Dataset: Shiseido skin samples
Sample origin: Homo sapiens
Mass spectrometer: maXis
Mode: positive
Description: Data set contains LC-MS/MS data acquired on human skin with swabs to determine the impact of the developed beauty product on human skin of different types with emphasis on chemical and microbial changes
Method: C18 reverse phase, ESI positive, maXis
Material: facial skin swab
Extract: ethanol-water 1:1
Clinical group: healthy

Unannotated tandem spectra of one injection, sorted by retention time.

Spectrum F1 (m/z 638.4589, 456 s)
m/e = 281.250; 133.086; 606.949; 89.060; 350.177; 215.149; 311.290; 296.015; 177.113; 320.265; 295.182; 636.898; 596.868; 341.200; 100.119; 198.050; 189.120; 624.322; 325.286; 594.646; 603.894; 173.166
RA = 100; 51; 50; 42; 37; 36; 33; 32; 31; 30; 28; 27; 25; 24; 24; 24; 23; 23; 21; 21; 21; 21

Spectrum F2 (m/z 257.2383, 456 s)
m/e = 171.985; 238.130; 187.166; 153.124; 95.085; 122.104; 219.193; 97.097; 106.069; 171.179
RA = 100; 93; 82; 76; 75; 68; 55; 52; 52; 48

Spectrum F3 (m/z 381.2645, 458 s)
m/e = 278.132; 143.091; 363.300; 344.146; 109.099; 91.053; 185.971; 361.314; 363.242
RA = 100; 91; 83; 77; 71; 64; 52; 52; 45

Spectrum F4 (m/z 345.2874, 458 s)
m/e = 269.251; 270.253; 117.092; 162.138; 301.221; 173.142
RA = 100; 56; 26; 26; 22; 21

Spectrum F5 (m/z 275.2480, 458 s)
m/e = 257.246; 239.159; 171.052; 218.966; 273.153; 175.099; 205.175; 96.088
RA = 100; 30; 19; 17; 16; 15; 12; 10

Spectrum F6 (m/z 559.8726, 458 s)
m/e = 89.058; 549.820; 233.066; 217.114; 436.780; 439.749; 177.113; 283.175; 102.067; 496.790; 439.276; 551.368; 341.227; 222.143; 557.391; 359.218; 221.138; 449.781; 127.075; 240.912; 141.161; 334.269
RA = 100; 91; 89; 84; 70; 69; 61; 61; 59; 58; 57; 57; 56; 55; 55; 54; 47; 45; 44; 44; 43; 43

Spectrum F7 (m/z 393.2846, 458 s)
m/e = 255.232; 367.192; 363.072; 261.050; 191.022; 149.025; 165.014; 328.911; 193.107; 357.238; 375.654; 147.096; 375.323; 82.944; 374.255; 307.139
RA = 100; 18; 15; 14; 12; 12; 12; 11; 9; 9; 9; 8; 8; 7; 7; 7

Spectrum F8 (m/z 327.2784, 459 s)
m/e = 255.232; 237.219; 219.211; 309.276; 303.037; 220.226; 161.132; 325.246; 137.128; 290.898; 126.138; 304.074; 198.997; 116.115; 138.133; 238.222; 310.282; 165.122; 256.232; 313.286; 207.208; 105.068
RA = 100; 92; 61; 33; 28; 26; 20; 20; 19; 17; 17; 16; 15; 14; 14; 14; 12; 11; 11; 8; 6; 5

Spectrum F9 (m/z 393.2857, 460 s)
m/e = 255.231; 256.232; 321.827; 149.025; 375.305; 259.039; 211.141; 320.212; 258.209; 375.337
RA = 100; 71; 51; 49; 46; 43; 40; 40; 24; 22

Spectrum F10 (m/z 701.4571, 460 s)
m/e = 129.066; 522.778; 699.433; 479.327; 205.117; 645.328; 595.433; 320.263; 220.862; 597.965; 377.300; 416.257; 460.825; 377.279; 638.773; 420.171; 347.145; 681.897; 685.509; 391.273; 206.047; 367.282
RA = 100; 75; 72; 70; 67; 65; 62; 60; 56; 56; 54; 54; 52; 51; 50; 50; 47; 46; 46; 43; 40; 40

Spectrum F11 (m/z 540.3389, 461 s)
m/e = 89.057; 393.297; 417.246; 166.089; 421.330; 260.961; 254.147; 283.180; 498.513; 189.037; 310.197; 481.672; 262.881; 197.103; 507.390; 314.269; 537.410; 358.349; 525.272; 228.152; 483.260; 416.264
RA = 100; 85; 72; 69; 65; 61; 59; 57; 57; 56; 56; 52; 46; 46; 46; 45; 45; 42; 40; 38; 36; 35

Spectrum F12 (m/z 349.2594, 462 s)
m/e = 331.304; 338.921; 137.135; 263.841; 333.291; 224.150; 184.891; 332.309; 333.381; 347.250
RA = 100; 32; 31; 25; 22; 22; 16; 14; 8; 7

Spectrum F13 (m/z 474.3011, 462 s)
m/e = 133.085; 89.058; 464.328; 225.256; 99.115; 217.101; 117.091; 403.490; 87.042; 360.196; 288.965; 127.143; 351.187; 286.210; 472.343; 367.907; 169.192; 331.175; 472.256; 223.028; 438.352; 377.207
RA = 100; 71; 64; 56; 36; 35; 33; 33; 32; 31; 30; 30; 30; 29; 29; 28; 27; 27; 27; 26; 26; 25

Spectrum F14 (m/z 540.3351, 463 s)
m/e = 537.385; 139.117; 106.953; 247.169; 536.310; 530.365; 319.222; 233.167; 434.864; 195.106; 538.448; 158.961; 465.321; 133.085; 313.270; 226.044; 438.256; 235.088; 522.382; 260.091; 502.682; 393.299
RA = 100; 99; 91; 86; 84; 83; 80; 79; 78; 77; 74; 71; 67; 66; 66; 64; 64; 61; 59; 56; 56; 55

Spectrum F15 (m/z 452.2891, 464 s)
m/e = 449.305; 329.192; 99.114; 298.165; 127.145; 143.001; 227.200; 450.320; 288.168; 394.222; 131.067; 449.822; 409.772; 273.216; 371.228; 439.345; 437.215; 287.079; 339.224; 134.010; 448.693; 393.281
RA = 100; 99; 91; 81; 71; 63; 61; 57; 56; 56; 53; 53; 50; 45; 45; 44; 42; 41; 41; 36; 34; 24

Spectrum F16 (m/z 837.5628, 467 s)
m/e = 835.565; 390.983; 379.248; 169.093; 834.562; 482.384; 833.640; 289.173; 403.250; 729.388; 717.132; 358.167; 438.296; 635.391; 833.597; 465.335; 666.757; 740.709; 835.518; 814.476; 804.607; 184.889
RA = 100; 41; 40; 39; 39; 36; 35; 33; 31; 31; 28; 28; 28; 27; 27; 26; 26; 25; 25; 25; 23; 22

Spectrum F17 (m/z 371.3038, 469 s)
m/e = 295.260; 255.234; 219.217; 118.090; 327.227; 133.089; 153.125; 357.071; 353.320; 237.216; 309.274; 251.038; 268.250; 369.433; 296.270; 295.330; 247.311
RA = 100; 17; 15; 15; 13; 13; 13; 13; 12; 12; 12; 11; 8; 8; 6; 6; 3

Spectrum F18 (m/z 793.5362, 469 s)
m/e = 791.533; 790.555; 411.374; 89.065; 230.156; 789.629; 368.875; 680.705; 775.024; 207.065; 701.462; 184.073; 673.470; 702.416; 398.087; 747.363; 789.510; 389.030; 163.128; 227.200; 405.230; 424.331
RA = 100; 56; 40; 37; 32; 32; 30; 30; 30; 29; 28; 27; 27; 27; 24; 24; 24; 23; 22; 22; 22; 21

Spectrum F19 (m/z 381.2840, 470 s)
m/e = 214.251; 332.880; 379.238; 379.064; 370.228; 379.334; 364.250; 153.837
RA = 100; 90; 89; 78; 77; 53; 42; 16

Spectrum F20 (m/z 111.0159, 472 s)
m/e = 109.018; 99.017; 88.006; 98.959; 100.959
RA = 100; 76; 73; 53; 45

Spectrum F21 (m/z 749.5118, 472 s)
m/e = 747.514; 227.196; 712.739; 696.266; 233.158; 307.158; 662.882; 560.486; 711.279; 373.788; 317.998; 746.483; 578.727; 449.349; 693.694; 747.366; 693.445; 384.209; 733.758; 572.628; 740.991; 687.397
RA = 100; 46; 39; 38; 37; 32; 31; 29; 29; 28; 27; 27; 26; 26; 26; 22; 22; 18; 18; 17; 17; 16

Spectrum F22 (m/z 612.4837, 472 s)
m/e = 595.479; 133.085; 371.222; 596.482; 203.182; 225.255; 327.202; 221.135; 312.293; 397.332; 134.092; 113.063; 546.754; 178.122; 399.239; 609.470; 424.317; 223.149; 373.238; 115.963; 239.174; 157.100
RA = 100; 59; 56; 39; 24; 19; 18; 18; 17; 16; 15; 15; 14; 14; 14; 12; 12; 12; 12; 11; 11; 11

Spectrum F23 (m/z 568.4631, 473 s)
m/e = 551.451; 327.203; 221.135; 552.452; 177.112; 89.057; 283.171; 328.204; 527.990; 367.131; 173.081; 239.169; 565.575; 549.416; 133.088; 553.462; 239.147; 409.248; 349.221; 472.828; 333.189; 357.292
RA = 100; 52; 33; 28; 28; 19; 18; 16; 14; 13; 12; 11; 10; 10; 9; 9; 9; 9; 9; 9; 8; 8

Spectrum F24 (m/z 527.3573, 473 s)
m/e = 525.377; 467.341; 119.087; 312.244; 507.418; 151.110; 508.424; 203.144; 235.177; 468.355; 413.300; 171.133; 326.220; 487.140; 450.344; 186.136; 370.863; 89.057; 135.119; 184.884; 215.183; 233.190
RA = 100; 45; 40; 38; 33; 32; 31; 30; 29; 29; 28; 28; 27; 26; 25; 23; 23; 22; 22; 21; 21; 21

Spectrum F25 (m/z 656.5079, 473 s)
m/e = 117.092; 285.279; 161.119; 632.231; 436.810; 521.953; 305.170; 653.473; 466.334; 343.187; 639.498; 503.364; 605.391; 83.082; 167.109; 485.361; 512.189; 654.496; 453.301; 654.436; 387.254; 271.220
RA = 100; 86; 77; 75; 74; 74; 69; 66; 64; 63; 63; 59; 57; 56; 53; 46; 46; 44; 42; 42; 41; 39

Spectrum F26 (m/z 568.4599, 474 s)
m/e = 551.449; 327.201; 133.085; 177.114; 552.448; 89.057; 139.038; 538.428; 553.443; 367.286; 328.201; 283.190; 207.087; 227.162; 225.250; 521.358; 407.247; 383.293; 241.236; 482.934; 565.972; 311.288
RA = 100; 55; 53; 47; 34; 28; 22; 17; 17; 17; 16; 15; 13; 13; 13; 13; 12; 11; 11; 11; 11; 11

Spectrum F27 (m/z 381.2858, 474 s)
m/e = 185.038; 359.248; 110.103; 362.194; 375.689
RA = 100; 79; 75; 43; 29

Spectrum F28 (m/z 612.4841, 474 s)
m/e = 595.466; 311.288; 221.136; 95.011; 596.377; 249.076; 587.640; 585.263; 609.472; 610.120; 184.893; 609.347; 379.290; 219.115; 596.496; 498.342; 533.342; 293.134; 566.286; 331.256; 569.328; 603.407
RA = 100; 84; 82; 78; 73; 69; 69; 68; 64; 63; 60; 60; 59; 54; 53; 52; 49; 47; 46; 44; 43; 43

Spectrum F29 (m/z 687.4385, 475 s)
m/e = 569.334; 371.186; 283.262; 538.091; 685.448; 141.091; 178.092; 231.123; 387.269; 669.533; 549.441; 208.009; 656.927; 388.213; 265.101; 658.809; 503.300; 681.436
RA = 100; 76; 73; 73; 61; 59; 57; 57; 53; 53; 48; 47; 47; 45; 44; 40; 39; 26

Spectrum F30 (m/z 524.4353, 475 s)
m/e = 283.174; 507.422; 177.109; 389.061; 171.062; 269.289; 271.105; 127.080; 441.363; 509.417; 131.069; 225.257; 323.186; 508.428; 458.826; 80.947; 507.368; 445.271; 151.097; 284.182; 221.133; 509.498
RA = 100; 57; 32; 25; 23; 23; 23; 21; 21; 21; 20; 19; 18; 17; 16; 16; 16; 15; 15; 13; 13; 11

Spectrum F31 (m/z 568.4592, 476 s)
m/e = 550.438; 539.494; 565.392; 410.337; 551.462; 147.100; 566.596; 197.115; 411.311; 321.932; 566.431; 177.116; 551.362; 288.902; 342.768; 381.304; 523.994; 236.946; 501.192; 552.444; 337.110; 227.052
RA = 100; 99; 95; 91; 90; 89; 89; 73; 69; 64; 59; 55; 54; 53; 52; 52; 52; 50; 47; 47; 40; 31

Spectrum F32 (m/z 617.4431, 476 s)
m/e = 144.073; 614.428; 615.448; 353.135; 596.463; 607.366; 327.284; 527.286; 414.778; 615.562; 137.096; 453.282; 227.197; 500.232; 488.330; 595.598; 218.933; 615.516; 481.294; 395.066; 292.193; 413.981
RA = 100; 96; 93; 83; 79; 70; 67; 67; 64; 64; 64; 57; 53; 51; 50; 50; 50; 50; 47; 47; 44; 44

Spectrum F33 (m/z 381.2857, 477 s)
m/e = 364.894; 158.041; 190.895; 231.156; 95.085; 379.282; 363.293; 160.095; 263.120; 137.126; 326.154
RA = 100; 79; 55; 51; 45; 41; 40; 34; 33; 17; 15

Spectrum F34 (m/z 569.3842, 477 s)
m/e = 537.002; 501.354; 117.086; 256.235; 357.336; 101.069; 413.255; 358.336; 549.442; 554.482; 191.039; 460.804; 510.424; 273.910; 420.371; 417.264; 552.455; 462.798; 551.414; 551.551; 561.913; 552.515
RA = 100; 87; 79; 66; 64; 58; 58; 55; 54; 54; 53; 46; 46; 44; 43; 42; 41; 40; 40; 37; 33; 30

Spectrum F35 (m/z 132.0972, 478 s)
m/e = 132.100; 86.098; 120.968
RA = 100; 30; 27

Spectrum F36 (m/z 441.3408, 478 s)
m/e = 356.816; 95.082; 276.138; 311.300; 422.717; 406.718; 439.335; 423.764; 421.368; 378.809; 439.695; 388.798
RA = 100; 79; 77; 71; 70; 65; 58; 53; 48; 43; 21; 15

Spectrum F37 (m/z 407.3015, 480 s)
m/e = 306.277; 307.987; 181.129; 114.975; 253.904; 151.109; 391.789; 270.998; 388.289; 363.804; 362.847; 371.134; 266.158
RA = 100; 86; 84; 76; 69; 67; 65; 61; 60; 53; 15; 14; 13

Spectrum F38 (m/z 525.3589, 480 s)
m/e = 253.142; 104.073; 303.072; 523.367; 390.888; 387.137; 382.257; 93.070; 282.267; 504.826; 465.362; 239.234; 233.079; 209.102; 114.132; 387.253; 257.237; 212.918; 171.064; 378.870; 397.128; 456.865
RA = 100; 85; 72; 70; 60; 59; 58; 57; 57; 57; 57; 55; 53; 52; 51; 48; 48; 47; 43; 43; 39; 35

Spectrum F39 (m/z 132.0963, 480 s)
m/e = 132.100; 86.095; 116.973; 91.961
RA = 100; 92; 28; 6

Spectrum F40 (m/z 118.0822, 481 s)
m/e = 118.086; 117.956
RA = 100; 10

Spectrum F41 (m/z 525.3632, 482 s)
m/e = 444.789; 312.313; 417.136; 395.178; 483.035; 465.389; 454.822; 303.091; 404.854; 523.704; 269.699; 197.048; 427.773
RA = 100; 78; 50; 49; 44; 36; 30; 25; 25; 23; 16; 15; 12

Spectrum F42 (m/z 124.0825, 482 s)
m/e = 124.086; 124.034; 123.089; 123.965; 124.111
RA = 100; 14; 11; 4; 3

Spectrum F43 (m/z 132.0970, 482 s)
m/e = 111.017; 101.009; 110.015; 123.021; 86.097; 117.959
RA = 100; 51; 48; 47; 40; 30

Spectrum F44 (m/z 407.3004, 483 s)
m/e = 139.087; 362.820; 391.768; 270.977; 327.806; 279.896; 400.199; 357.686; 139.832; 226.148; 360.955
RA = 100; 84; 82; 50; 47; 43; 39; 18; 14; 14; 9

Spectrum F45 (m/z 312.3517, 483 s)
m/e = 163.070; 212.000; 273.053
RA = 100; 88; 23

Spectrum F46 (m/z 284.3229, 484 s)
m/e = 141.091; 261.896; 118.048; 235.156; 267.162; 169.826; 98.963; 202.096; 279.905; 148.040
RA = 100; 66; 62; 51; 50; 47; 42; 39; 39; 13

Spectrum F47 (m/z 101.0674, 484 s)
m/e = 101.071; 97.027
RA = 100; 18

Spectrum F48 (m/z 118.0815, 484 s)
m/e = 118.084; 118.048; 117.456
RA = 100; 12; 5

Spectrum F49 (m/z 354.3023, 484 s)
m/e = 331.305; 333.301; 332.307; 352.303; 272.252; 113.026; 226.948; 252.193; 241.098; 350.312; 351.820; 207.782; 228.143
RA = 100; 55; 40; 37; 24; 22; 22; 22; 17; 16; 16; 5; 3

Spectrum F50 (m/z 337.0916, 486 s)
m/e = 317.207; 227.158; 161.100; 308.864; 190.903; 238.916; 335.148; 292.866
RA = 100; 81; 71; 61; 57; 56; 53; 36

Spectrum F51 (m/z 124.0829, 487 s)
m/e = 124.086; 116.976
RA = 100; 6

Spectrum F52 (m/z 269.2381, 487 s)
m/e = 237.222; 124.115; 135.114; 253.140; 220.222; 195.214; 247.963; 219.210; 125.090; 238.215; 151.147; 135.000; 200.164; 250.829; 238.729
RA = 100; 47; 40; 37; 34; 31; 30; 30; 26; 26; 26; 25; 15; 15; 7

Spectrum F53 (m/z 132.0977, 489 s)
m/e = 132.100; 115.964; 112.015; 111.015; 115.990
RA = 100; 38; 31; 31; 8

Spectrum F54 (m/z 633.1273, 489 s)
m/e = 631.457; 125.092; 244.845; 281.055; 372.095; 576.094; 215.143; 285.008; 505.743; 595.255; 373.097; 361.178; 412.358; 454.358; 436.293; 569.297; 613.446; 447.318; 612.004; 417.074; 364.937
RA = 100; 97; 94; 92; 80; 73; 71; 70; 67; 62; 58; 57; 48; 47; 43; 38; 35; 25; 23; 19; 17

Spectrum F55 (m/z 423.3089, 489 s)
m/e = 381.224; 395.246; 258.927; 395.222; 400.239; 399.230; 405.330; 400.751; 307.188; 379.216; 301.191; 332.827; 401.864; 300.886; 377.206; 194.125; 385.138
RA = 100; 95; 85; 85; 80; 66; 63; 62; 60; 55; 39; 38; 36; 34; 33; 18; 18

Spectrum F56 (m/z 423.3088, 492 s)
m/e = 421.325; 397.220; 355.194; 395.232; 173.014; 393.147; 377.210; 161.008; 349.296; 297.119; 400.256; 397.358; 200.067; 106.040; 421.694; 396.258
RA = 100; 87; 46; 44; 35; 35; 34; 33; 31; 29; 28; 17; 11; 8; 7; 7

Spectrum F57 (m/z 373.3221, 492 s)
m/e = 297.278; 371.278; 298.282; 349.208; 354.310; 360.878; 371.201; 231.068; 269.261; 337.022; 254.240; 283.261; 357.040
RA = 100; 24; 20; 16; 14; 14; 12; 11; 10; 9; 8; 7; 4

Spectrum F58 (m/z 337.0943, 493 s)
m/e = 335.226; 200.855; 304.176
RA = 100; 94; 27

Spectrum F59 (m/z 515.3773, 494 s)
m/e = 371.278; 372.283; 497.383; 99.115; 373.287; 127.110
RA = 100; 26; 11; 8; 6; 4

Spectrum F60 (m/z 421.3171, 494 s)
m/e = 149.041; 297.790; 377.225; 210.066; 313.109; 361.307; 308.858
RA = 100; 81; 66; 65; 62; 52; 41
